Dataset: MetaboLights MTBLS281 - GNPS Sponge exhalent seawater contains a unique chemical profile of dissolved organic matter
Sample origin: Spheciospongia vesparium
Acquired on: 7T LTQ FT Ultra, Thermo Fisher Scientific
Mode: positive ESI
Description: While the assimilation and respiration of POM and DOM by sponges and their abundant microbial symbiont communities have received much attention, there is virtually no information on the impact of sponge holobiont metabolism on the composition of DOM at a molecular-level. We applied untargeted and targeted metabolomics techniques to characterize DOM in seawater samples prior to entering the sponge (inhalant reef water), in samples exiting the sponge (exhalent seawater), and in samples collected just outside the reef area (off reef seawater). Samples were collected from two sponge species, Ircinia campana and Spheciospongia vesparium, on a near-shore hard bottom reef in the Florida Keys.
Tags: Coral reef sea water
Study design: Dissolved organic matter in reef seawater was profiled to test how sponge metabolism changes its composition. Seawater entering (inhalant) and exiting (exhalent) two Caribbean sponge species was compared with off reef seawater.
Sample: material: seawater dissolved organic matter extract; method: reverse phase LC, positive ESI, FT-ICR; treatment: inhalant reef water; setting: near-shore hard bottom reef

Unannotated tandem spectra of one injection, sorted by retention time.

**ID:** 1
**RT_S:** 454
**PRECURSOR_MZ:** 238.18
[150.097,5] [164.059,5] [178.033,12]
[179.068,7] [180.119,5] [192.081,24]
[193.122,4] [194.169,10] [195.990,4]
[202.145,7] [206.124,10] [210.062,4]
[220.032,100] [221.129,20]

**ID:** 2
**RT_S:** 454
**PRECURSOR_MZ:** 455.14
[323.154,5] [391.184,4] [393.171,6]
[408.219,5] [409.187,12] [410.124,9]
[411.104,10] [418.193,10] [419.085,15]
[420.076,5] [423.147,7] [436.123,43]
[437.099,100] [438.114,16]

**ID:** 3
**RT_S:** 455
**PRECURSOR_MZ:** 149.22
[81.036,6] [88.911,9] [93.017,38]
[106.961,34] [107.875,46] [109.035,6]
[112.920,11] [121.048,100] [131.022,46]
[131.898,20] [132.998,18]

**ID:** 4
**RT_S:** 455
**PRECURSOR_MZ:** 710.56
[500.229,9] [559.608,6] [596.429,6]
[648.142,10] [649.183,6] [656.165,12]
[666.095,25] [667.058,22] [674.160,19]
[675.242,10] [692.085,100] [693.130,53]
[698.031,8] [701.151,6]

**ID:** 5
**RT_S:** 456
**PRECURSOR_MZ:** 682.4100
[523.641,4] [602.149,4] [622.053,7]
[629.809,4] [638.246,8] [646.288,25]
[652.582,9] [658.942,4] [664.139,100]
[664.938,34] [665.521,5] [666.409,4]
[672.736,8] [673.636,11]

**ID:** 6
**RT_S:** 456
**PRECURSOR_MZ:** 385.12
[323.153,6] [325.268,5] [331.138,4]
[339.187,10] [340.137,7] [341.096,11]
[349.055,12] [350.239,4] [353.171,8]
[357.041,5] [366.323,17] [367.140,100]
[368.252,13]

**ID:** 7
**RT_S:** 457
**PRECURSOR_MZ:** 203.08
[110.966,3] [156.953,100] [161.050,3]
[175.055,24] [184.940,71]

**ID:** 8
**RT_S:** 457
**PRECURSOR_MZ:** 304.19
[230.099,9] [231.131,6] [242.109,6]
[244.032,22] [246.109,7] [258.056,16]
[259.009,10] [260.117,18] [268.046,12]
[272.264,8] [276.182,10] [285.081,10]
[286.117,100] [287.040,80]

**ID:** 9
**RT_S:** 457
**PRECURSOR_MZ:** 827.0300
[382.366,11] [454.064,11] [680.599,12]
[745.713,10] [764.340,26] [765.145,14]
[773.288,13] [782.648,14] [790.152,14]
[791.125,32] [802.385,17] [808.010,96]
[808.611,27] [809.180,100]

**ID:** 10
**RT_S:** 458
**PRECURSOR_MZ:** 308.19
[234.112,4] [245.142,4] [246.182,7]
[247.187,8] [248.126,11] [262.089,12]
[263.138,7] [264.143,14] [272.101,8]
[273.033,5] [280.165,4] [289.257,13]
[290.196,100] [291.105,18]

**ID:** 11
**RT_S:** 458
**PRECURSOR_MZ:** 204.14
[92.953,5] [122.993,3] [126.067,14]
[134.984,21] [153.020,5] [158.005,10]
[162.106,7] [167.889,12] [169.056,30]
[176.163,10] [186.013,100] [187.088,12]
[195.093,4]

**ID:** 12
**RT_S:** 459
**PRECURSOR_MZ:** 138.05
[68.953,8] [72.037,4] [81.896,4]
[95.901,88] [109.863,39] [111.038,9]
[118.858,3] [120.016,53] [121.134,24]
[123.099,6] [138.051,100]

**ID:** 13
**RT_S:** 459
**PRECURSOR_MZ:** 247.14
[187.118,8] [188.171,13] [201.118,13]
[202.233,7] [203.062,20] [205.149,9]
[206.029,8] [215.046,6] [219.147,21]
[228.203,10] [229.080,100] [229.783,7]
[232.108,6] [238.091,9]

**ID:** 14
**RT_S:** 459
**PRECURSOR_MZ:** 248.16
[175.086,6] [176.074,5] [188.126,5]
[189.122,6] [192.053,4] [198.024,8]
[201.989,26] [204.075,8] [205.159,5]
[206.058,10] [220.105,13] [230.042,100]
[231.007,14] [232.969,8]

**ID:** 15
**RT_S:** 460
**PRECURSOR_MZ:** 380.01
[163.032,4] [274.965,6] [276.007,5]
[290.065,8] [316.058,4] [317.995,10]
[334.045,15] [335.110,4] [336.075,7]
[344.080,4] [361.140,12] [362.037,100]
[363.005,4]

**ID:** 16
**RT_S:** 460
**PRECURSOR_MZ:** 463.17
[399.152,5] [400.218,6] [401.142,8]
[402.246,7] [403.234,6] [417.235,10]
[418.175,15] [419.187,13] [426.088,7]
[427.212,22] [444.256,56] [445.167,100]
[446.173,25] [453.809,9]

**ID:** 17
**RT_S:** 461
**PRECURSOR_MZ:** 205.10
[145.072,3] [147.081,4] [149.161,4]
[159.018,69] [161.080,13] [163.096,12]
[169.996,3] [173.113,5] [176.043,3]
[177.132,26] [187.000,100] [188.110,15]
[195.944,7] [198.843,3]

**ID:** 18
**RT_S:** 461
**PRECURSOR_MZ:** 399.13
[295.174,5] [319.055,5] [335.244,7]
[337.212,8] [338.166,5] [353.134,13]
[354.058,6] [355.220,14] [363.124,14]
[367.108,8] [380.224,27] [381.179,100]
[382.196,24] [390.202,6]

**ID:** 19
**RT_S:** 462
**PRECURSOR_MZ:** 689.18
[609.078,9] [625.264,7] [626.103,8]
[627.108,12] [643.830,9] [644.410,11]
[645.275,19] [652.214,14] [653.258,36]
[667.070,7] [670.100,53] [671.105,100]
[672.025,12] [679.251,9]

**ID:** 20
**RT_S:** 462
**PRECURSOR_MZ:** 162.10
[118.884,41] [119.871,100] [137.852,3]
[146.965,6]

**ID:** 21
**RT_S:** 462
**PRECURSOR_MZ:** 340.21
[252.133,5] [264.160,50] [278.152,8]
[280.150,9] [282.112,60] [283.103,4]
[294.154,15] [295.126,6] [296.205,14]
[304.121,21] [308.306,6] [322.164,100]
[323.145,22] [330.724,5]

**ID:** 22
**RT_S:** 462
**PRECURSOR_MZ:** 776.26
[380.033,8] [541.728,7] [660.369,7]
[686.120,11] [714.315,12] [731.176,8]
[732.179,49] [739.750,7] [740.330,20]
[744.074,11] [757.520,16] [758.150,100]
[759.010,13] [763.773,7]

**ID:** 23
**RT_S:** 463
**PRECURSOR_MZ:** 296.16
[162.048,100] [204.239,3] [218.208,4]
[234.079,4] [236.105,13] [250.068,10]
[251.113,4] [252.218,5] [260.134,6]
[264.127,4] [268.186,3] [277.232,13]
[278.171,92] [279.127,14]

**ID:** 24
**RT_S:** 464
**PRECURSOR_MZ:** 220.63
[164.037,9] [174.003,11] [175.011,11]
[176.024,10] [177.040,14] [178.099,12]
[178.981,12] [189.080,8] [192.063,14]
[192.962,13] [202.057,100] [203.014,71]
[204.115,11] [211.925,8]

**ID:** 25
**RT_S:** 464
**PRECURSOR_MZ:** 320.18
[190.122,6] [220.166,8] [256.223,4]
[258.147,6] [260.100,7] [274.068,18]
[276.102,17] [284.205,8] [288.020,7]
[292.130,9] [302.075,100] [303.082,22]
[311.255,6] [320.182,57]

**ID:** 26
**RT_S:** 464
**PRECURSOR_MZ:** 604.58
[516.244,6] [542.327,7] [543.150,7]
[559.294,8] [560.146,11] [561.374,14]
[568.085,17] [569.027,31] [572.272,10]
[586.145,100] [587.218,83] [587.982,6]
[595.047,8] [595.675,12]

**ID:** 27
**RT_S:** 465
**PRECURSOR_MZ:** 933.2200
[727.928,22] [803.329,22] [847.455,39]
[850.108,15] [876.160,18] [889.314,18]
[893.437,24] [897.135,22] [899.719,16]
[909.198,19] [914.192,100] [914.750,20]
[915.285,14] [916.032,21]

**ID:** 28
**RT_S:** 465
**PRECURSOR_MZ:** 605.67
[523.498,6] [543.197,10] [544.260,6]
[545.183,6] [551.265,8] [558.947,7]
[560.192,8] [561.268,24] [562.143,14]
[569.095,24] [570.204,13] [587.188,100]
[588.140,86] [589.212,10]

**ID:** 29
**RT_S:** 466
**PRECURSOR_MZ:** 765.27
[589.085,9] [677.167,8] [703.142,12]
[707.011,5] [720.516,6] [721.355,25]
[729.090,14] [729.885,7] [733.207,14]
[737.969,6] [746.339,22] [747.116,100]
[747.655,26] [748.298,13]

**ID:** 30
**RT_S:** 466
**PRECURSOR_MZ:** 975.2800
[450.308,15] [479.955,27] [565.554,14]
[740.642,44] [800.121,19] [850.641,20]
[912.330,42] [929.639,18] [930.470,32]
[943.361,29] [943.960,22] [947.704,21]
[956.246,100] [957.052,89]

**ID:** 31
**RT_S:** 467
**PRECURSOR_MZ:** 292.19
[218.131,17] [220.096,6] [232.091,5]
[233.003,5] [246.050,31] [247.217,5]
[248.115,9] [256.079,10] [260.172,6]
[264.076,5] [273.084,8] [274.116,100]
[275.102,15] [282.862,7]

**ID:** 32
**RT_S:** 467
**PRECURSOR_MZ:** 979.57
[434.237,11] [454.051,11] [485.469,16]
[492.229,22] [664.327,10] [700.095,12]
[782.910,14] [857.642,14] [917.370,16]
[939.375,20] [942.961,14] [949.985,16]
[961.154,100] [961.971,20]

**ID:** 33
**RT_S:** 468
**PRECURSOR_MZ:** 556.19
[493.055,6] [494.058,15] [495.101,9]
[501.997,12] [510.104,10] [512.241,17]
[513.292,9] [519.237,7] [520.172,27]
[521.177,17] [524.225,10] [537.315,62]
[538.137,100] [539.176,32]

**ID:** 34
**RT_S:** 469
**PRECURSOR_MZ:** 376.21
[313.175,3] [314.202,33] [315.229,10]
[316.209,3] [330.175,13] [331.234,6]
[332.251,9] [340.154,7] [341.093,5]
[348.215,4] [357.182,13] [358.183,100]
[359.142,30]

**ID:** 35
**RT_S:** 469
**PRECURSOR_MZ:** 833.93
[476.824,7] [501.341,8] [576.104,14]
[718.226,7] [789.142,28] [790.504,8]
[797.152,7] [798.319,12] [802.275,10]
[808.259,10] [812.143,7] [815.210,100]
[816.161,45] [817.126,11]

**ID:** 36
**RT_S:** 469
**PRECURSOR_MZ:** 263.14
[115.978,13] [119.967,6] [203.092,8]
[204.091,8] [217.059,12] [219.142,14]
[220.274,5] [221.093,13] [235.067,8]
[244.182,20] [245.118,100] [246.051,9]
[248.021,5] [254.309,5]

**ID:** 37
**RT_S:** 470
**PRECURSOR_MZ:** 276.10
[206.027,4] [216.116,8] [230.064,10]
[232.072,10] [234.033,5] [240.053,7]
[244.122,4] [246.105,4] [248.193,10]
[257.064,13] [258.105,100] [258.992,9]
[266.729,8] [276.100,48]

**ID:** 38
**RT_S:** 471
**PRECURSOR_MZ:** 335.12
[205.056,29] [274.120,4] [275.147,8]
[289.171,9] [290.230,6] [291.219,16]
[299.094,10] [300.047,4] [303.197,7]
[306.995,4] [316.261,18] [317.088,100]
[318.117,18] [326.001,5]

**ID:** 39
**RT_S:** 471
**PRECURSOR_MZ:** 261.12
[215.081,8] [215.958,5] [217.077,6]
[218.086,4] [219.005,31] [233.106,5]
[242.106,8] [243.079,100] [244.037,10]
[245.294,3]

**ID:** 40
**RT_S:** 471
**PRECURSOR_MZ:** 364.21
[274.286,7] [276.316,6] [300.249,6]
[302.102,7] [304.173,9] [318.175,26]
[319.201,7] [320.142,18] [328.129,11]
[329.056,5] [332.134,24] [345.201,8]
[346.113,100] [347.117,37]

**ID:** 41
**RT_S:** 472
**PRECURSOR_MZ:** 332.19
[188.222,5] [258.042,8] [260.034,8]
[270.259,7] [272.125,5] [286.009,18]
[287.030,9] [288.160,19] [296.141,14]
[300.003,5] [304.149,10] [314.086,100]
[315.149,31] [323.087,5]

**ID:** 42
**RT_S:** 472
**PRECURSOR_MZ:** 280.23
[164.196,4] [166.182,4] [206.104,7]
[218.125,5] [220.183,6] [221.979,4]
[234.134,17] [235.040,6] [236.066,12]
[244.119,8] [248.077,4] [252.129,6]
[262.119,100] [263.150,16]

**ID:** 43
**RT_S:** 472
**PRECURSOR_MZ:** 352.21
[288.173,4] [290.281,8] [291.191,6]
[292.062,8] [306.126,12] [307.171,7]
[308.087,11] [309.213,3] [316.172,12]
[317.021,7] [320.101,8] [333.215,4]
[334.153,100] [335.137,28]

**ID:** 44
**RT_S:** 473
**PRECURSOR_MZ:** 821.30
[423.466,5] [593.035,7] [641.580,6]
[646.793,7] [715.190,5] [723.260,6]
[768.242,6] [775.431,10] [777.222,22]
[785.193,19] [793.308,7] [802.482,14]
[803.189,100] [804.290,19]

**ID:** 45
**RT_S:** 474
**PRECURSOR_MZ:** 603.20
[505.190,5] [522.900,5] [539.031,5]
[540.445,5] [557.374,7] [558.131,6]
[559.319,23] [567.094,16] [568.263,5]
[572.049,5] [584.235,18] [585.138,100]
[586.071,27] [594.132,5]

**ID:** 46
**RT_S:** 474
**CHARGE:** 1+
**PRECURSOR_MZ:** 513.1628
[433.167,4] [451.312,5] [459.261,5]
[467.166,7] [468.237,7] [469.188,20]
[470.151,3] [477.123,21] [478.102,5]
[481.112,7] [494.291,21] [495.094,100]
[496.173,20] [504.083,10]

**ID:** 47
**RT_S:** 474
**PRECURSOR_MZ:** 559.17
[478.982,6] [497.086,7] [499.274,5]
[513.220,7] [514.147,12] [515.118,15]
[516.165,5] [522.247,5] [523.194,20]
[524.046,6] [527.152,4] [540.142,36]
[541.141,100] [542.078,27]

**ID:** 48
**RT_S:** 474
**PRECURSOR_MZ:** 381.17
[294.227,5] [306.998,3] [317.146,7]
[319.010,9] [321.185,6] [335.102,14]
[337.148,11] [345.089,10] [349.135,7]
[351.131,7] [353.109,6] [362.182,5]
[363.123,100] [364.030,14]

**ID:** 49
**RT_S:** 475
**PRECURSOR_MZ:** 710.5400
[452.143,7] [630.169,6] [648.340,12]
[664.069,6] [664.989,11] [666.327,12]
[667.340,5] [674.147,10] [674.802,6]
[675.335,13] [692.203,100] [693.059,65]
[700.711,6] [701.602,8]

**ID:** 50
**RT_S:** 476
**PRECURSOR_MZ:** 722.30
[659.657,6] [660.217,12] [667.098,8]
[668.325,7] [669.014,6] [673.639,7]
[678.122,11] [686.252,14] [687.295,6]
[700.483,7] [703.161,15] [704.046,100]
[705.096,28] [712.766,14]

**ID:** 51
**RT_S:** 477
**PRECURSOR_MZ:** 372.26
[310.142,4] [312.166,4] [326.110,6]
[327.121,100] [328.185,8] [329.172,4]
[336.078,7] [336.964,3] [340.194,4]
[353.165,5] [354.086,54] [355.037,22]

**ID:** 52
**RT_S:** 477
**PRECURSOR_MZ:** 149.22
[93.112,14] [101.112,9] [104.975,15]
[107.129,16] [119.000,3] [121.031,79]
[121.875,28] [129.058,6] [130.995,100]
[131.935,23] [133.978,20]

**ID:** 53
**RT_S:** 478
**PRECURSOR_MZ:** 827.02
[608.184,12] [646.592,11] [667.192,15]
[728.021,16] [764.930,10] [777.078,11]
[782.405,35] [783.349,16] [790.155,17]
[791.257,17] [804.723,11] [808.227,100]
[809.014,100] [809.928,20]

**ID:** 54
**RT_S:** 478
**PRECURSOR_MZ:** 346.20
[234.164,11] [248.114,33] [274.294,6]
[284.250,8] [286.354,6] [300.244,24]
[301.161,7] [302.163,29] [303.196,6]
[310.158,12] [311.090,7] [327.228,8]
[328.125,100] [329.152,43]

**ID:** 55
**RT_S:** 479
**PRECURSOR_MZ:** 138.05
[81.867,10] [88.076,6] [92.968,3]
[95.977,100] [97.016,34] [109.985,84]
[111.064,15] [119.984,52] [120.945,14]

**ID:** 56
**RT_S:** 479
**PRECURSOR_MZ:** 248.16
[95.882,9] [185.111,6] [188.029,5]
[198.002,6] [202.076,25] [204.121,14]
[205.044,6] [206.138,7] [216.006,4]
[219.995,8] [229.093,4] [230.129,100]
[231.022,15] [233.069,22]

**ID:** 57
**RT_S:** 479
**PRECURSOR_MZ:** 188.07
[125.965,4] [142.015,13] [146.076,4]
[160.051,3] [170.006,100] [171.003,4]

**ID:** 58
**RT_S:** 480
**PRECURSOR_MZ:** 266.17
[160.060,5] [178.110,4] [206.049,4]
[216.109,9] [220.113,11] [222.124,4]
[230.165,3] [234.069,54] [238.106,5]
[248.084,100] [249.053,5]

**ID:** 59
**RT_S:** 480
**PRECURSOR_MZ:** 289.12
[245.132,8] [253.049,24] [270.133,5]
[271.154,100] [289.120,15]

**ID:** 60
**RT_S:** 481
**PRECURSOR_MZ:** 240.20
[166.109,100] [194.099,4] [208.041,6]
[222.072,17]

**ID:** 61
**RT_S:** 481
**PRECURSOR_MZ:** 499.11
[419.207,4] [437.154,6] [452.275,6]
[453.028,10] [454.181,8] [455.134,15]
[456.017,5] [463.049,17] [467.127,5]
[480.248,22] [481.084,100] [482.053,14]
[489.652,4] [490.200,4]

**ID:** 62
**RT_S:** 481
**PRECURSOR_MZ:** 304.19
[216.054,8] [230.126,7] [242.044,3]
[244.055,6] [258.128,75] [259.143,5]
[260.164,13] [268.191,4] [276.154,4]
[285.186,3] [286.157,100] [287.071,14]
[304.194,58]

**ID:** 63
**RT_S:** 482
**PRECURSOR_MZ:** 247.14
[201.073,3] [203.045,7] [219.045,5]
[229.103,100] [230.115,4] [232.041,6]

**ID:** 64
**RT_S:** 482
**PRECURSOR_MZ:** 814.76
[434.116,9] [534.318,8] [690.313,7]
[751.800,9] [752.337,7] [753.252,9]
[770.197,29] [774.121,23] [778.167,24]
[783.152,13] [786.888,8] [796.128,100]
[797.086,33] [805.640,7]

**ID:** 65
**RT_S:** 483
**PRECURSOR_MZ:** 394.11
[330.129,4] [331.176,4] [332.110,12]
[334.118,45] [348.058,14] [349.064,7]
[350.127,22] [351.107,4] [357.994,14]
[362.135,5] [375.283,23] [376.173,100]
[377.075,16] [384.802,4]

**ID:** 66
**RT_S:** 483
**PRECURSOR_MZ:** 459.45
[397.135,9] [398.141,8] [399.119,7]
[400.233,6] [413.030,12] [414.157,9]
[415.089,16] [416.162,15] [423.009,20]
[424.019,13] [427.056,7] [441.051,100]
[442.132,88] [450.818,6]

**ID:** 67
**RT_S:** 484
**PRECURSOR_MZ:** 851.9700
[456.455,9] [506.248,10] [572.391,9]
[648.186,8] [735.123,8] [737.233,9]
[789.117,9] [807.314,28] [815.382,17]
[818.784,11] [819.356,20] [833.232,100]
[834.165,87] [835.431,17]

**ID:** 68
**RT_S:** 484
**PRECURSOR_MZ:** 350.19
[288.140,8] [289.165,4] [290.164,6]
[304.104,18] [305.017,9] [306.196,14]
[307.194,6] [314.195,12] [315.085,4]
[318.210,7] [331.162,13] [332.165,100]
[333.129,24] [350.191,12]

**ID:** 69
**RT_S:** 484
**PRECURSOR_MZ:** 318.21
[230.233,4] [232.181,6] [244.188,5]
[256.143,10] [258.198,8] [259.018,5]
[272.150,15] [273.054,9] [274.098,19]
[282.133,11] [283.197,4] [290.168,11]
[300.119,100] [301.128,26]

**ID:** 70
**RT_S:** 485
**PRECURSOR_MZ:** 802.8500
[402.225,5] [628.248,5] [684.170,4]
[696.098,4] [740.423,11] [757.166,5]
[758.229,10] [759.108,5] [766.195,18]
[766.914,6] [780.882,8] [784.131,100]
[785.197,18] [793.608,5]

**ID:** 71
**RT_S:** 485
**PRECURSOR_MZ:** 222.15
[102.974,9] [120.989,76] [130.982,100]
[135.124,5] [148.050,4] [162.989,63]
[176.062,4] [203.107,12] [204.057,33]
[205.120,4]

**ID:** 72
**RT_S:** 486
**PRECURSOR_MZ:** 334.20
[197.901,5] [200.087,7] [206.109,5]
[232.069,5] [236.192,19] [260.164,13]
[272.297,6] [274.180,26] [275.253,7]
[288.154,19] [290.170,16] [298.179,17]
[316.153,100] [317.078,21]

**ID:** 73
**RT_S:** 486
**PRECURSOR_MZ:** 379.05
[318.179,3] [332.162,3] [333.214,4]
[334.263,4] [335.132,4] [343.043,5]
[360.231,35] [361.107,100] [362.092,5]

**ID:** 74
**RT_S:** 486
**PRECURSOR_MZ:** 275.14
[176.151,5] [201.214,3] [215.098,4]
[228.979,10] [230.076,3] [231.056,14]
[232.137,3] [233.054,7] [239.144,3]
[247.150,8] [256.200,4] [257.052,100]
[258.159,7]

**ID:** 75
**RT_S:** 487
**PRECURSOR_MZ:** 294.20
[147.132,4] [232.218,3] [234.087,6]
[236.017,3] [248.109,7] [249.162,5]
[250.031,6] [258.032,11] [262.043,4]
[266.163,6] [275.110,3] [276.114,100]
[277.041,7]

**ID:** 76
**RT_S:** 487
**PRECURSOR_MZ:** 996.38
[470.162,11] [696.285,21] [714.624,15]
[736.826,11] [741.701,16] [742.909,18]
[749.621,22] [854.020,12] [890.490,21]
[910.549,15] [916.414,17] [956.163,14]
[977.336,13] [978.239,100]

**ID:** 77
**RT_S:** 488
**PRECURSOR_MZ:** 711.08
[576.434,6] [639.240,11] [646.932,9]
[648.204,13] [665.077,9] [666.033,28]
[667.059,18] [674.061,8] [675.101,23]
[676.062,6] [688.652,7] [692.263,89]
[693.200,100] [694.116,15]

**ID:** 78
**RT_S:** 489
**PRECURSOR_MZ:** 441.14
[196.126,6] [379.268,7] [380.314,5]
[381.195,5] [387.111,4] [394.236,4]
[395.193,8] [396.226,16] [397.209,14]
[404.201,7] [405.106,21] [422.240,59]
[423.157,100] [424.203,23]

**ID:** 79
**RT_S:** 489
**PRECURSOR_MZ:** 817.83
[755.549,9] [756.188,22] [764.032,10]
[764.861,9] [772.244,10] [773.263,29]
[774.209,16] [781.132,21] [782.367,10]
[783.322,10] [785.264,11] [799.133,100]
[800.177,56] [809.244,14]

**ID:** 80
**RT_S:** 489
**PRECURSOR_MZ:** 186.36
[88.043,7] [125.913,21] [126.853,8]
[137.984,5] [140.081,49] [142.024,7]
[142.953,5] [143.973,28] [154.169,5]
[158.013,11] [167.999,100] [168.920,14]
[171.199,5] [177.044,4]

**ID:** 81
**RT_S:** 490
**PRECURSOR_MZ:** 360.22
[262.198,11] [298.255,5] [300.144,7]
[302.131,6] [314.168,12] [315.100,7]
[316.194,17] [317.122,5] [324.091,7]
[325.015,8] [332.168,6] [341.133,7]
[342.173,100] [343.070,34]

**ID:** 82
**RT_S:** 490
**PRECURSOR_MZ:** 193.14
[108.959,4] [116.843,73] [134.971,7]
[137.088,10] [146.985,13] [148.888,4]
[149.890,8] [150.971,35] [151.948,11]
[161.093,10] [163.138,4] [165.066,24]
[174.927,100] [176.097,18]

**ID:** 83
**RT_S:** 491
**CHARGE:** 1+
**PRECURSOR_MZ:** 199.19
[80.869,11] [82.967,10] [83.999,13]
[98.029,8] [100.868,8] [111.944,8]
[140.016,10] [156.906,9] [157.964,26]
[163.137,14] [170.997,27] [180.981,100]
[182.052,18] [190.107,9]

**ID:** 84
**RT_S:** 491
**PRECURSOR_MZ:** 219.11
[135.171,4] [148.126,5] [158.151,11]
[159.104,15] [160.152,6] [161.007,9]
[173.165,18] [174.964,13] [177.075,28]
[178.047,7] [191.095,15] [201.083,100]
[202.051,21] [203.032,5]

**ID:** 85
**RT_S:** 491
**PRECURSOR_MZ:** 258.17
[182.045,100] [196.066,20] [197.043,6]
[198.208,8] [202.001,20] [212.054,10]
[214.268,5] [215.977,5] [226.119,9]
[230.064,9] [239.100,6] [240.066,80]
[241.039,15] [243.181,7]

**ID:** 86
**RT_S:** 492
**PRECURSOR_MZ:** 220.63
[137.045,6] [158.988,8] [161.088,8]
[173.986,19] [176.098,6] [177.113,10]
[178.108,6] [179.099,6] [191.089,6]
[192.036,8] [193.097,6] [202.077,57]
[203.061,100] [204.050,8]

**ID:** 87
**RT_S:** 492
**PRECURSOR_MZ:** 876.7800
[624.178,11] [720.951,8] [737.267,9]
[759.374,14] [827.845,8] [832.387,16]
[839.754,10] [840.356,22] [841.295,16]
[845.105,10] [845.622,10] [854.907,10]
[858.170,100] [859.070,16]

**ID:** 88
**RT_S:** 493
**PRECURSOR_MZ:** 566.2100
[460.199,5] [504.380,6] [505.380,5]
[520.092,10] [521.306,12] [522.330,17]
[523.336,6] [530.196,17] [531.159,6]
[533.223,5] [533.994,6] [547.281,33]
[548.116,100] [549.210,30]

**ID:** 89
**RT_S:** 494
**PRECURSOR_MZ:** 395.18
[321.180,4] [331.110,4] [332.379,4]
[333.131,7] [335.148,8] [349.184,14]
[350.173,5] [351.184,16] [359.074,14]
[360.319,6] [376.252,7] [377.181,100]
[378.095,17] [385.775,3]

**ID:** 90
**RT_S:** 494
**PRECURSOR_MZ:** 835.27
[625.321,6] [731.061,11] [773.147,17]
[779.191,10] [781.112,9] [782.132,21]
[788.946,10] [791.350,35] [795.096,10]
[799.391,16] [803.731,10] [816.432,26]
[817.213,100] [818.311,12]

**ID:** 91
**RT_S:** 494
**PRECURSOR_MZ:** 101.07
[59.889,100] [82.990,24]
